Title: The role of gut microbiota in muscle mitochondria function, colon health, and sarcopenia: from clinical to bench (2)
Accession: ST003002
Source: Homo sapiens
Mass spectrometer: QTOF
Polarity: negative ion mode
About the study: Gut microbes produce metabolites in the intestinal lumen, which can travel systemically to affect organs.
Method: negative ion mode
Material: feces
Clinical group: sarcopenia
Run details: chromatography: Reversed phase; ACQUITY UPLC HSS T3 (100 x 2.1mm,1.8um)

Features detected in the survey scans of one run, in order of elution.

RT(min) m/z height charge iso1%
7.48 545.165 2.8e2 - -
7.48 395.188 5.7e2 - -
7.49 570.211 3.4e2 - -
7.50 145.865 4.5e2 - -
7.51 634.889 3.8e2 - -
7.51 277.769 3.4e2 - -
7.52 511.272 5.3e2 - -
7.52 499.236 5.1e2 - -
7.53 513.288 7.5e2 - -
7.53 137.892 3.5e2 - -
7.53 476.259 3.5e2 - -
7.53 518.146 3.2e2 - -
7.53 529.866 3.0e2 - -
7.54 981.438 1.3e3 1 58
7.54 135.895 1.1e3 - -
7.54 454.279 7.1e2 - -
7.54 132.900 4.5e2 - -
7.55 783.575 9.7e2 - -
7.55 573.189 6.9e2 - -
7.55 960.514 6.8e2 1 56
7.55 556.120 6.5e2 - -
7.55 516.149 4.6e2 - -
7.55 191.858 3.5e2 - -
7.57 495.223 4.5e2 - -
7.58 410.221 1.3e3 - -
7.58 374.244 1.0e3 - -
7.58 499.329 5.6e2 - -
7.58 434.264 5.3e2 - -
7.58 500.335 4.1e2 - -
7.58 436.336 8.6e2 - -
7.58 488.236 6.2e2 - -
7.58 412.218 3.9e2 - -
7.58 908.583 3.7e2 1 90
7.59 572.183 1.3e3 - -
7.59 569.208 9.5e2 - -
7.59 195.139 3.8e2 - -
7.59 193.816 3.5e2 - -
7.60 239.129 1.1e3 - -
7.60 509.194 6.1e2 - -
7.61 499.916 2.8e2 - -
